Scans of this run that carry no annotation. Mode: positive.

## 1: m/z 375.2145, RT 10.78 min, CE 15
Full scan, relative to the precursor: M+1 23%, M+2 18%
111.0493 (41) 144.0811 (100) 163.9344 (68) 333.2121 (68) 335.1844 (82)

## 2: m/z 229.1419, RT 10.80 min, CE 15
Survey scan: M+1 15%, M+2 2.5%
105.1112 (61) 113.0617 (75) 132.0698 (100) 136.0706 (65) 139.0963 (61) 161.8728 (54) 169.0775 (49) 175.8673 (83) 200.1142 (68) 229.1432 (65)

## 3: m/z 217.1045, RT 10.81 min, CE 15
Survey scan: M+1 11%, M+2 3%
101.8580 (77) 109.0628 (60) 136.0267 (58) 145.0682 (100) 160.0826 (81) 169.9167 (77) 173.0915 (60) 189.0540 (64) 200.0886 (81) 207.2463 (54)

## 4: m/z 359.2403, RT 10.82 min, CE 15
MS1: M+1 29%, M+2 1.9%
174.0909 (6) 189.0738 (12) 258.2709 (4) 280.1154 (4) 311.3672 (6) 341.3665 (7) 359.2390 (100)

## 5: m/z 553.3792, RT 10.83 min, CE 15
105.0709 (6) 199.1335 (14) 200.8607 (6) 284.8220 (7) 310.1385 (8) 322.2031 (8) 378.7309 (6) 390.8015 (8) 525.4860 (6) 553.3833 (100)

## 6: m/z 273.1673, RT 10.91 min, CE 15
105.0358 (20) 115.0935 (33) 125.0826 (38) 156.0739 (53) 161.0824 (20) 176.9904 (57) 181.0815 (22) 201.0470 (20) 213.1113 (37) 273.1683 (100)

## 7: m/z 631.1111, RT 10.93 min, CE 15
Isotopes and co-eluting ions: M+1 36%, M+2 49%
137.8545 (15) 170.9678 (20) 198.0812 (15) 261.1822 (18) 267.2485 (14) 427.7028 (15) 474.7648 (18) 507.0922 (19) 626.8679 (20) 631.1101 (100)

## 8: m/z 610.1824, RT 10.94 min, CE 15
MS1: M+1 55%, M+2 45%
147.0665 (23) 221.0852 (43) 267.0001 (92) 268.9985 (12) 281.0512 (58) 282.0502 (13) 355.0695 (100) 356.0700 (27) 357.0684 (23) 400.9924 (17)

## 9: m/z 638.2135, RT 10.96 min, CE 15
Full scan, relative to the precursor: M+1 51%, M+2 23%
164.8983 (61) 284.2640 (100) 372.9562 (50) 417.2242 (72) 497.1322 (41) 512.9847 (50) 535.3337 (50) 560.0141 (44) 562.0714 (46) 638.2156 (85)

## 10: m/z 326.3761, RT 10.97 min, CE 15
122.0731 (55) 133.0759 (61) 170.8617 (57) 176.9697 (55) 184.0939 (57) 186.1008 (37) 234.8862 (46) 267.0017 (50) 283.1486 (35) 326.3766 (100)

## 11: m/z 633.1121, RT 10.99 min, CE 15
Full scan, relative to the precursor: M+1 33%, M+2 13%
117.8471 (11) 124.9249 (11) 177.0170 (11) 194.8767 (15) 242.9743 (12) 324.9239 (12) 365.1220 (10) 460.4473 (17) 532.1301 (13) 633.1136 (100)

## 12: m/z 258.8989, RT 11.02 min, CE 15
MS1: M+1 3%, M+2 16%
131.0593 (100) 136.0853 (100) 147.9476 (74) 150.0619 (95) 172.0745 (89) 220.1674 (89)

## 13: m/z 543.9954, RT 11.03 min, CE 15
122.9266 (100) 135.0040 (23) 135.9148 (37) 146.1207 (27) 147.0783 (21) 204.9091 (31) 408.6900 (30) 480.3847 (44) 524.0085 (48) 524.3312 (39)

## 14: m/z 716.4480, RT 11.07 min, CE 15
122.9274 (15) 242.9220 (13) 275.8898 (17) 334.8883 (7) 429.7071 (7) 571.6976 (7) 646.6086 (15) 686.9451 (11) 693.5427 (8) 716.4490 (100)

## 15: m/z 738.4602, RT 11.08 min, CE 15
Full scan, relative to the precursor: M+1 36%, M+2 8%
314.9420 (46) 328.9643 (48) 375.9800 (60) 535.1974 (71) 645.1255 (90) 670.8575 (100) 671.7787 (58) 695.9423 (56) 719.7817 (96) 731.7930 (54)

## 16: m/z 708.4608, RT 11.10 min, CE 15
222.2691 (24) 286.9551 (22) 439.0447 (25) 506.0212 (17) 634.3472 (30) 664.9208 (29) 672.3070 (27) 672.9375 (39) 673.9158 (20) 708.4613 (100)

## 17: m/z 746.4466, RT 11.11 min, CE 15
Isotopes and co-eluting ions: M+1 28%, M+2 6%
164.1161 (57) 200.8652 (100) 206.8822 (54) 224.0250 (91) 227.1315 (49) 248.8736 (40) 289.1227 (69) 292.0424 (74) 325.9973 (46) 638.6020 (54)

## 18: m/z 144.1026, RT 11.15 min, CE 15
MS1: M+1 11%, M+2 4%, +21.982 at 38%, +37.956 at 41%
102.0559 (19) 103.9577 (14) 104.9581 (17) 144.1042 (100)

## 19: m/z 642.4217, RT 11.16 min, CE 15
106.9510 (64) 122.9251 (48) 207.9922 (57) 283.2700 (41) 309.1078 (38) 317.7451 (40) 371.4044 (41) 489.2784 (59) 524.1427 (52) 642.4258 (100)

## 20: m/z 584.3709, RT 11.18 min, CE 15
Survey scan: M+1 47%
277.8689 (25) 330.6848 (25) 381.1693 (34) 398.2751 (28) 448.9957 (26) 487.4221 (37) 491.1973 (29) 514.4447 (35) 554.3692 (42) 584.3687 (100)

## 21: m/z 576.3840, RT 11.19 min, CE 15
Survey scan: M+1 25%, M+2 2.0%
221.7607 (18) 267.0005 (19) 284.2751 (18) 348.7664 (25) 384.7224 (19) 406.4999 (17) 508.8149 (23) 554.5468 (24) 576.3795 (92) 576.3897 (100)

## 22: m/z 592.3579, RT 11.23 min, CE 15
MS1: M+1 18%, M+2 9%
197.1164 (22) 207.0231 (22) 249.9490 (22) 252.8682 (21) 262.8414 (20) 310.3155 (31) 373.1122 (23) 511.2864 (29) 516.2261 (100) 539.4041 (22)

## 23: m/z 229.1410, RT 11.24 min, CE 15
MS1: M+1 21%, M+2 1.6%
105.0310 (34) 137.1097 (34) 148.9416 (31) 157.0872 (34) 159.0656 (34) 159.1201 (51) 189.1125 (28) 190.0943 (31) 213.0919 (39) 229.1393 (100)

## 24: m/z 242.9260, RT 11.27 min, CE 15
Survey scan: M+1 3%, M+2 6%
123.1671 (100) 144.0776 (89) 153.0700 (44) 171.1033 (67) 174.0987 (81) 194.0690 (50) 196.9756 (52) 211.0552 (72) 215.1310 (54) 216.1324 (59)

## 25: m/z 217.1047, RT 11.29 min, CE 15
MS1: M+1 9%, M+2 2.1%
120.0849 (39) 134.0676 (33) 157.0763 (100) 162.1008 (39) 186.1035 (50) 203.0961 (41) 214.7890 (33) 217.1039 (83)

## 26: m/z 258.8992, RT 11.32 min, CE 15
105.0540 (100) 121.9077 (84) 131.9073 (84) 158.2080 (84) 168.7949 (67) 169.0208 (84) 191.1207 (84) 226.9820 (74) 233.9360 (65) 253.7744 (67)

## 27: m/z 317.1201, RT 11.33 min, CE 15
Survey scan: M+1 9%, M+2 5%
167.0726 (27) 181.8438 (36) 182.0580 (29) 221.0971 (34) 227.1501 (37) 227.8158 (32) 241.1578 (31) 245.1165 (66) 309.6650 (32) 317.1199 (100)

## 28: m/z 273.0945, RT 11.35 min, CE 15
107.0632 (57) 135.0903 (63) 148.1112 (70) 161.0854 (43) 175.0612 (61) 180.0787 (48) 215.0891 (39) 217.1022 (100) 258.0901 (39) 273.0924 (67)

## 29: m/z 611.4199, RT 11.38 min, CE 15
122.9267 (26) 190.9148 (32) 207.0304 (30) 221.0845 (30) 235.0370 (31) 355.0610 (30) 357.0692 (40) 415.0408 (24) 611.4118 (100) 611.4268 (59)

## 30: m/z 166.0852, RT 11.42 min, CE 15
109.0739 (22) 111.0550 (35) 126.0757 (32) 126.0857 (31) 150.0218 (27) 150.0270 (100) 152.0605 (26) 153.0727 (23) 154.0629 (76)

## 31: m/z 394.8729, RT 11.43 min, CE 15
120.0812 (71) 174.0501 (49) 223.0958 (49) 227.0236 (31) 310.1420 (53) 326.2715 (29) 330.2033 (100) 357.2505 (33) 360.1872 (31) 371.7366 (47)

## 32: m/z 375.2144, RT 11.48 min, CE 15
106.9520 (53) 152.0748 (47) 167.1397 (58) 201.0477 (100) 243.1591 (39) 246.9975 (47) 271.1341 (42) 275.2014 (100) 278.7118 (47) 341.0920 (61)

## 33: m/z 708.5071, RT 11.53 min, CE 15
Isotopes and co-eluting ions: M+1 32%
158.9663 (28) 186.9145 (28) 371.0635 (31) 439.1910 (29) 439.2064 (44) 495.2628 (83) 551.3348 (49) 607.3964 (100) 663.4494 (67) 672.4304 (28)

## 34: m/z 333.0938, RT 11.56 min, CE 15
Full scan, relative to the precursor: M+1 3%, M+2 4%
171.0762 (77) 240.2726 (100) 269.1396 (58) 298.2576 (77)

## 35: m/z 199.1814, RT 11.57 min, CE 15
159.0927 (37) 160.0297 (45) 162.1011 (14) 162.1064 (59) 171.0903 (52) 175.0870 (25) 181.1158 (100) 185.0867 (21)

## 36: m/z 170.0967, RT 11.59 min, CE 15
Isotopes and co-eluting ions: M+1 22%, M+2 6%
117.9604 (70) 119.9481 (62) 123.8866 (57) 124.9654 (62) 128.1183 (86) 132.0837 (84) 144.0825 (62) 152.0680 (100) 157.8687 (78) 165.9284 (76)

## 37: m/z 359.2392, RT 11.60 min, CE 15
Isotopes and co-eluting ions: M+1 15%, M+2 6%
128.9781 (10) 133.1338 (8) 257.8718 (6) 269.8249 (7) 273.1292 (9) 319.1617 (15) 319.8685 (7) 330.8971 (9) 348.6530 (8) 359.2404 (100)

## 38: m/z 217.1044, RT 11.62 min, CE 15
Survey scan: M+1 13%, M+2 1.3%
111.0539 (27) 133.0759 (58) 136.0930 (34) 143.0755 (28) 145.0972 (40) 150.0781 (31) 158.0974 (66) 161.0924 (69) 163.1208 (48) 175.0812 (100)

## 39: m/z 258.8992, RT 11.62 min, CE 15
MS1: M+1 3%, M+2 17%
105.0708 (71) 107.0579 (51) 134.0940 (54) 138.1070 (57) 148.0872 (91) 162.8409 (43) 192.1380 (100) 214.1562 (89) 216.0534 (86) 216.0885 (43)

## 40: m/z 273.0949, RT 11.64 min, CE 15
162.1423 (62) 163.8918 (97) 171.0589 (76) 185.9608 (84) 199.2564 (62) 206.2001 (72) 228.7666 (62) 233.1467 (64) 233.1664 (100) 241.1491 (60)

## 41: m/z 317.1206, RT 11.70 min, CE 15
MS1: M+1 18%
132.9676 (11) 147.0898 (15) 203.1635 (21) 206.1405 (16) 229.1419 (11) 241.0491 (17) 277.0812 (9) 298.1273 (10) 302.2832 (10) 317.1198 (100)

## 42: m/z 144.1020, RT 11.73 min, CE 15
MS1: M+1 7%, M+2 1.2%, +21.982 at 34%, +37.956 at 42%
104.0211 (36) 104.9612 (59) 105.9542 (100) 105.9971 (22) 125.9238 (44) 129.0700 (23) 131.0740 (23) 144.1004 (51)

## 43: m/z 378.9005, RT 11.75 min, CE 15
120.0800 (90) 311.3450 (100) 313.0995 (61) 336.1851 (100)

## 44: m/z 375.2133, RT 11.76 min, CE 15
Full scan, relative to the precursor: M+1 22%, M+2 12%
184.8866 (50) 193.1233 (75) 202.0967 (86) 247.1102 (54) 250.1284 (86) 322.1341 (68) 327.1241 (75) 367.7130 (100) 375.2173 (57)

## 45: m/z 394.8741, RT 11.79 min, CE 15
122.9243 (40) 136.8421 (88) 212.1550 (52) 302.8250 (46) 316.0708 (33) 322.2563 (31) 325.0721 (33) 329.1183 (100) 355.1529 (33) 366.9539 (37)

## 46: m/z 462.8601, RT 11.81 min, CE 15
122.9253 (48) 135.9343 (48) 174.9425 (40) 198.9999 (38) 224.1166 (100) 226.2873 (38) 240.1733 (38) 271.1606 (60) 279.0470 (38) 455.3224 (38)

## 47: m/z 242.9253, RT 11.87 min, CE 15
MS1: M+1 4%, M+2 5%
120.1616 (48) 141.9147 (57) 143.0612 (41) 160.0953 (57) 163.1237 (61) 166.0398 (46) 174.1080 (54) 175.0985 (57) 186.1020 (63) 203.1546 (100)

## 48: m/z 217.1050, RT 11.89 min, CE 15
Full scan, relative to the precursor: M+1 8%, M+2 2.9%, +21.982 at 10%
101.9164 (100) 111.0568 (100) 123.0947 (54) 130.0659 (90) 135.1079 (59) 135.1183 (56) 145.0892 (62) 147.0942 (54) 149.1069 (67) 160.1142 (49)

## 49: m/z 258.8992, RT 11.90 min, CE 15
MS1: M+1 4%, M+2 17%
121.0756 (58) 124.0934 (100) 144.0814 (61) 160.0866 (45) 162.1259 (60) 172.0880 (48) 185.0296 (45) 202.1342 (55) 203.1584 (88) 217.1674 (64)

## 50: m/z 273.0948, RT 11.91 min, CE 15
100.1221 (100) 132.0705 (93) 173.0818 (66) 173.1195 (75) 180.0641 (61) 196.1027 (70) 207.9345 (75) 219.9384 (59) 236.2426 (62) 268.8073 (61)

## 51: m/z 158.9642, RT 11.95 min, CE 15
127.0542 (100) 132.0793 (100) 142.0494 (95) 142.0672 (84)

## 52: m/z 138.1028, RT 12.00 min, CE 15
123.0814 (100) 138.1030 (89)

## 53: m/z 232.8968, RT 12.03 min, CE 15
115.0851 (56) 122.0693 (23) 133.0834 (31) 133.1062 (33) 147.0680 (21) 162.0952 (29) 174.0906 (51) 174.1253 (100) 193.1300 (29)

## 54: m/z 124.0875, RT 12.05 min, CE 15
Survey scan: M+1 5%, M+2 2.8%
102.1133 (90) 112.0545 (56) 120.0272 (71) 120.8814 (40) 124.0891 (100)

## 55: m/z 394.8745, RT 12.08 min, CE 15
162.1258 (46) 188.0715 (41) 294.6975 (25) 355.1511 (43) 357.1408 (100) 358.1561 (55)

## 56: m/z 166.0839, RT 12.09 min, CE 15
109.0760 (100) 111.0941 (24) 123.0802 (44) 124.0933 (27) 135.0471 (21)

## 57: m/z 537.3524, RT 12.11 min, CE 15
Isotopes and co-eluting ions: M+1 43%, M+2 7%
259.9389 (78) 302.2948 (66) 312.9079 (100) 327.3835 (58) 333.9649 (71) 347.3208 (56) 392.3747 (64) 399.1115 (74) 412.9978 (79) 419.1474 (60)

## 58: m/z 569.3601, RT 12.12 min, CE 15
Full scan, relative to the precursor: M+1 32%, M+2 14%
262.7955 (49) 265.0251 (65) 333.0435 (17) 364.8585 (18) 373.2502 (20) 389.3511 (17) 457.3289 (27) 487.2874 (25) 552.7155 (17) 569.3615 (100)

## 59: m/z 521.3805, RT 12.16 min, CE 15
114.8924 (55) 121.0856 (63) 149.0569 (39) 182.0579 (83) 190.9125 (54) 256.8544 (61) 271.3225 (49) 327.2531 (44) 377.2672 (51) 521.3831 (100)

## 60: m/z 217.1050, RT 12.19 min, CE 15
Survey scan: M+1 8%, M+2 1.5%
115.0518 (56) 135.0920 (100) 143.0719 (49) 159.0737 (77) 160.0871 (62) 161.0869 (41) 175.1361 (46) 183.8826 (41) 213.7637 (46)

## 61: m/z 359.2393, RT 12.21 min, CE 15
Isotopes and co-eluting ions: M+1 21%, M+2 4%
119.0830 (10) 122.9259 (13) 129.9429 (9) 146.0921 (19) 213.1462 (15) 222.8757 (23) 224.0312 (11) 266.7996 (16) 289.1246 (11) 359.2406 (100)

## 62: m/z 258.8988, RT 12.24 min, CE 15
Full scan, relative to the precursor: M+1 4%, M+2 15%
121.1457 (46) 136.9055 (58) 142.9152 (54) 148.0844 (100) 170.0826 (72) 171.0954 (54) 226.9556 (100) 243.8599 (48) 244.9906 (55) 250.2839 (57)

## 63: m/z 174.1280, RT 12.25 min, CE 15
106.0646 (51) 118.0625 (89) 134.0689 (100) 135.0926 (51) 143.0736 (73) 144.0852 (49) 146.0807 (76) 158.0884 (59) 159.0647 (59) 162.0947 (86)

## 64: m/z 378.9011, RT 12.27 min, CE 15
186.9185 (55) 194.2182 (100) 324.2011 (65) 336.7184 (61)

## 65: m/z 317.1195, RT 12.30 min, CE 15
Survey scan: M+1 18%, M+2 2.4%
121.0755 (13) 135.0930 (11) 135.1004 (11) 195.0659 (10) 278.1667 (14) 302.2434 (10) 317.1193 (100)

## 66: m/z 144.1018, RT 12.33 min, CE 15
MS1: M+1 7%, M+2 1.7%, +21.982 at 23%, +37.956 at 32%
101.9946 (45) 103.9556 (67) 110.0618 (35) 132.0708 (100)

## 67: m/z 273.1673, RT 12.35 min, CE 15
168.0806 (91) 188.0604 (63) 189.1140 (60) 192.9199 (40) 216.1625 (46) 258.1749 (46) 273.1671 (100)

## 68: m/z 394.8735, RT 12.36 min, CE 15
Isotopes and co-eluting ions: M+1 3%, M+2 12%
186.9179 (58) 264.2685 (82) 346.4247 (73) 357.1393 (84) 357.1509 (61) 379.2057 (58) 381.1401 (42) 388.6843 (91) 392.6871 (100)

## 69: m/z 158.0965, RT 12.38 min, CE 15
108.9735 (19) 120.9213 (43) 120.9408 (14) 124.0062 (20) 129.9727 (19) 133.8913 (15) 143.0724 (34) 143.0769 (16) 149.9629 (22) 158.0997 (100)

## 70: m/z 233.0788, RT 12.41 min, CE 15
130.0671 (41) 132.0849 (51) 135.0952 (34) 148.0872 (100) 151.1535 (29) 163.0881 (27) 173.0569 (27) 173.1184 (36) 188.1415 (34) 192.1709 (42)

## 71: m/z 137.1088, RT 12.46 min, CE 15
110.0604 (62) 120.0809 (68) 121.0858 (100) 121.0901 (26) 123.0900 (75)

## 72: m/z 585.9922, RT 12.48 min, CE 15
112.8959 (75) 162.9953 (79) 191.0272 (89) 248.8735 (79) 284.0241 (68) 316.7625 (82) 338.1162 (100) 493.1029 (86) 548.6087 (61) 585.9987 (82)

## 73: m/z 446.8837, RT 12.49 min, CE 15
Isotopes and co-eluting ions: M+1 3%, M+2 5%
106.9488 (49) 160.9027 (43) 185.0560 (46) 244.0920 (100) 244.9882 (43) 393.2044 (49) 403.1991 (69)

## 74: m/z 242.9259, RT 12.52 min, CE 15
120.0561 (100) 124.0860 (90) 131.0856 (71) 142.0748 (94) 145.0762 (77) 152.1121 (65) 156.0663 (55) 157.0754 (52) 216.1530 (77) 221.7571 (77)

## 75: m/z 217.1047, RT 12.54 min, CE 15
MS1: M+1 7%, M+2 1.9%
122.0808 (100) 133.0774 (59) 150.0645 (46) 160.0869 (49) 161.0807 (69) 176.1440 (46) 179.1327 (54) 188.1143 (77) 192.0935 (41) 203.1432 (54)

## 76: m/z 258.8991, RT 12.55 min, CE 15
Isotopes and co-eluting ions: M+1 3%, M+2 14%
119.0699 (53) 134.0743 (100) 135.0912 (35) 163.1286 (43) 197.0440 (53) 200.1372 (65) 204.8621 (35) 219.1607 (47) 220.1386 (33) 243.1250 (57)

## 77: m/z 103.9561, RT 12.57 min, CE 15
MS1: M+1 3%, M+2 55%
102.5458 (100) 103.6806 (37)

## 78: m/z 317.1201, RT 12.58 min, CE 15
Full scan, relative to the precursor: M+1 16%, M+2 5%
173.9499 (97) 195.0912 (90) 201.1658 (51) 225.7475 (38) 251.1594 (43) 262.8300 (54) 267.1375 (41) 290.7231 (59) 309.1667 (77) 317.1221 (100)

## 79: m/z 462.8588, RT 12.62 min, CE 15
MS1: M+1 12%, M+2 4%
106.9491 (61) 122.9275 (100) 124.9254 (83) 159.1152 (87) 190.9106 (66) 242.9198 (70) 314.8625 (88) 321.9092 (83)

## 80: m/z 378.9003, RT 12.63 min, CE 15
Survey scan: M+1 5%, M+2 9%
123.1136 (91) 131.0915 (100) 174.0161 (47) 337.1182 (53)

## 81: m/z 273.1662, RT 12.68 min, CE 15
121.0784 (9) 173.1116 (12) 180.0844 (12) 182.0874 (10) 198.1298 (14) 214.0053 (25) 215.1643 (19) 217.1276 (11) 232.7941 (15) 273.1664 (100)

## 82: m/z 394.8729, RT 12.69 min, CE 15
113.0950 (46) 122.9250 (100) 154.9713 (51) 271.1206 (56) 310.1058 (85) 311.2592 (78) 326.2174 (61) 327.1553 (63) 356.0262 (76) 357.1426 (64)

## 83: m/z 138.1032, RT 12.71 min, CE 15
115.2394 (39) 122.0857 (36) 138.0992 (100)

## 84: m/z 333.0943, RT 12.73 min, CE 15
105.0707 (79) 122.0905 (31) 186.1335 (25) 240.2690 (93) 263.1448 (22) 266.0920 (53) 288.1035 (26) 291.1851 (34) 316.2271 (100)

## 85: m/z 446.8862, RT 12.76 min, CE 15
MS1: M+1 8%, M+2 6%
105.0280 (100) 158.9564 (32) 223.0023 (38) 237.8184 (36) 311.0755 (34) 312.1861 (40) 315.0110 (55) 335.0084 (51) 348.8693 (51) 374.1474 (45)

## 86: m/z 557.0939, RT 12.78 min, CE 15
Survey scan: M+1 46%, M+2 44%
115.0538 (8) 181.0392 (9) 323.3471 (7) 327.9513 (7) 379.4036 (10) 397.4760 (10) 427.8127 (8) 447.0194 (9) 447.1422 (9) 557.0942 (100)

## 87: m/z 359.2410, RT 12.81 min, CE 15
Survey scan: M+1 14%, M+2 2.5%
246.1187 (6) 299.1492 (7) 315.9000 (8) 320.1904 (10) 321.2051 (6) 321.8783 (9) 325.9620 (7) 326.9666 (11) 326.9753 (6) 359.2415 (100)

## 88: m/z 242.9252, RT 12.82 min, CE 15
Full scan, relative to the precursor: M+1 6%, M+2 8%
105.0736 (51) 107.0746 (100) 115.0566 (47) 134.0718 (51) 187.1226 (81) 200.1134 (64) 200.7849 (70) 203.0972 (60) 211.0578 (45) 218.0916 (55)

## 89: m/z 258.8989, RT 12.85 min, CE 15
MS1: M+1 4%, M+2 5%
119.0876 (46) 122.0924 (24) 135.0907 (100) 146.0980 (24) 159.0630 (34) 160.0606 (44) 174.1322 (60) 202.9287 (25) 214.1015 (41) 215.1284 (40)

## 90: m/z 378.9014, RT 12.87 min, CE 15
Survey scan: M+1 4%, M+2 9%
171.0640 (60) 186.9144 (62) 228.1519 (100) 238.1568 (58) 241.1219 (67) 252.0575 (45) 299.1866 (58) 308.2301 (50) 321.8310 (48) 330.8513 (45)

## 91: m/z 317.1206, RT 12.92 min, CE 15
148.1121 (15) 155.0687 (12) 204.0505 (20) 250.1064 (16) 252.1495 (15) 317.1230 (100)

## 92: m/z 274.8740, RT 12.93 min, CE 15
112.9937 (20) 133.0758 (14) 141.0660 (19) 172.1141 (16) 173.0542 (15) 195.1014 (19) 201.0455 (100) 208.1008 (22) 247.1086 (15) 259.0976 (13)

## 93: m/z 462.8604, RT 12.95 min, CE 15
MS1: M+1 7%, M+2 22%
106.9480 (100) 122.9204 (48) 122.9249 (87) 169.8049 (86) 176.0252 (86) 311.1270 (81) 349.9251 (72) 399.1667 (81)

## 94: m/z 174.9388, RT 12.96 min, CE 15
104.0511 (47) 106.0662 (63) 131.0463 (57) 131.0725 (35) 132.0545 (80) 135.0152 (100) 136.0205 (96) 144.0819 (67) 160.0909 (35) 164.0415 (53)

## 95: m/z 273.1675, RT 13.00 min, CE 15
128.0862 (33) 157.0627 (29) 160.1136 (37) 176.1211 (49) 176.1470 (70) 218.1646 (39) 219.1387 (27) 231.1992 (23) 259.1260 (42) 273.1660 (100)

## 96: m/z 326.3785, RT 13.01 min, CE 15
129.0712 (17) 171.1176 (39) 186.2208 (37) 195.2491 (27) 227.1336 (34) 242.1805 (22) 262.9392 (38) 314.9326 (29) 326.3754 (100)

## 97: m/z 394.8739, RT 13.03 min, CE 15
247.1610 (72) 255.0958 (75) 255.7231 (100) 277.1574 (60) 289.3184 (65) 291.8647 (74) 299.7920 (65) 305.3444 (72) 329.7816 (77) 381.7995 (75)

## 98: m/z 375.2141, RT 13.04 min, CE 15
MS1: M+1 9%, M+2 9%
106.0646 (53) 114.8925 (100) 161.1090 (49) 184.2082 (65) 274.9381 (77) 292.2050 (58) 301.0104 (60) 311.1678 (47) 347.6684 (56) 355.8151 (49)

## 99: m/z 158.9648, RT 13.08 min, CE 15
105.8751 (82) 108.0671 (68) 114.0914 (79) 116.0503 (100) 117.0566 (71) 143.0696 (80) 143.0742 (91) 157.0871 (100)

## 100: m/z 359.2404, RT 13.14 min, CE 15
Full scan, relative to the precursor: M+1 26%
132.0794 (6) 177.1183 (4) 178.0995 (5) 188.9563 (3) 195.0782 (5) 246.1778 (6) 343.7103 (4) 345.7989 (8) 349.3041 (4) 359.2401 (100)

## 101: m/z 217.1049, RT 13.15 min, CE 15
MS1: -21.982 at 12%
120.1540 (16) 132.0668 (16) 134.0712 (100) 136.0864 (13) 143.0588 (27) 145.0773 (16) 147.0920 (28) 159.1173 (14) 161.0987 (13) 202.1002 (12)

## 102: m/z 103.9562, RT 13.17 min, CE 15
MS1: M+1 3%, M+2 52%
100.1065 (72) 100.1270 (47) 101.3106 (72) 101.9929 (100) 102.3050 (43)

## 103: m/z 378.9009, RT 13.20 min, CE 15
102.1261 (66) 113.0688 (70) 166.9703 (52) 174.0129 (62) 186.9163 (85) 189.0379 (100) 205.0408 (93) 341.0236 (74)

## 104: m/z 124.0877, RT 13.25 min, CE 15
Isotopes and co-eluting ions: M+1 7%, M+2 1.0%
107.8742 (49) 109.8816 (23) 111.9551 (34) 114.0428 (18) 116.8497 (46) 118.9249 (17) 121.0976 (19) 124.0868 (100)

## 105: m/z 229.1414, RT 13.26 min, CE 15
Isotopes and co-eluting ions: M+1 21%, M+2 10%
120.0530 (53) 133.0381 (53) 136.0879 (51) 146.0728 (59) 174.0972 (67) 189.1154 (92) 197.1165 (57) 199.1056 (53) 213.1150 (100) 229.1389 (59)

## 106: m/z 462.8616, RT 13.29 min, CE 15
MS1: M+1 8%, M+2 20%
106.9512 (100) 106.9542 (33) 109.9527 (24) 122.9231 (76) 122.9272 (65) 123.1521 (24) 259.0646 (40) 300.7313 (24) 315.1429 (23) 421.2727 (28)

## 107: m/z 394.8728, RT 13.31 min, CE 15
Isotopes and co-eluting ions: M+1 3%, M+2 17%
104.8823 (100) 128.1407 (83) 134.9637 (61) 229.2332 (97) 275.8159 (70) 335.9877 (90) 341.3195 (65) 346.0343 (71) 348.7951 (68) 363.6574 (62)

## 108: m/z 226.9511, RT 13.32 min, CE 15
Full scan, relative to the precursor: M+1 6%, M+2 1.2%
108.0857 (61) 118.0662 (74) 131.0728 (65) 132.0647 (78) 148.0846 (100) 148.0898 (97) 157.0514 (80) 172.1029 (76) 188.8587 (61) 194.1815 (63)

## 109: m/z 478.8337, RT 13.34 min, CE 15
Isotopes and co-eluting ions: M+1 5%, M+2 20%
122.9273 (100) 124.9225 (14) 274.8729 (13) 283.2296 (16) 340.9138 (12) 344.0557 (17) 413.2635 (13) 413.7436 (16) 436.1785 (11) 440.1677 (19)

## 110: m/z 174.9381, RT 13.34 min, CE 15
106.0729 (22) 132.0805 (59) 135.0936 (29) 136.0199 (100) 136.0904 (22) 143.0719 (29) 145.0771 (43) 160.1147 (24) 162.0923 (35) 163.0398 (23)

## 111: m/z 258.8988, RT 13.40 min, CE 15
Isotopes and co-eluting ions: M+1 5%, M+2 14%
125.0838 (48) 130.0505 (56) 145.0497 (48) 149.0705 (58) 149.0836 (64) 159.0704 (50) 172.0859 (48) 175.0985 (100) 177.1375 (46) 243.1072 (92)

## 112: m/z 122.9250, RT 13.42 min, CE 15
100.4555 (100)

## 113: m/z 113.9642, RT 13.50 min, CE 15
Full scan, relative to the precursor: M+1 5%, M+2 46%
102.0723 (20) 102.6381 (100) 103.1011 (23)

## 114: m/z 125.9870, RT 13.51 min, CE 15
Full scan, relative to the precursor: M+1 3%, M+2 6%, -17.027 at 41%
102.2355 (59) 112.0776 (51) 118.7331 (100)

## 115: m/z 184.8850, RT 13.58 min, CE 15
102.9568 (68) 104.1081 (49) 126.0071 (100) 132.9070 (41) 136.0756 (46) 143.9228 (51) 150.0259 (73) 157.1319 (44) 176.8962 (61)

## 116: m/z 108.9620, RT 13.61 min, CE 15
101.9142 (100) 106.5190 (13)

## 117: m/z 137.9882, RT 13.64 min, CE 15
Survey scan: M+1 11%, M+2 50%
104.9995 (80) 109.9331 (100) 110.0784 (52) 122.8803 (47) 133.1114 (63)

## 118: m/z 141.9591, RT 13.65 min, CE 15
100.9567 (29) 124.0593 (100) 124.4613 (35) 140.1578 (36)

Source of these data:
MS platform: Waters SYNAPT G2-S
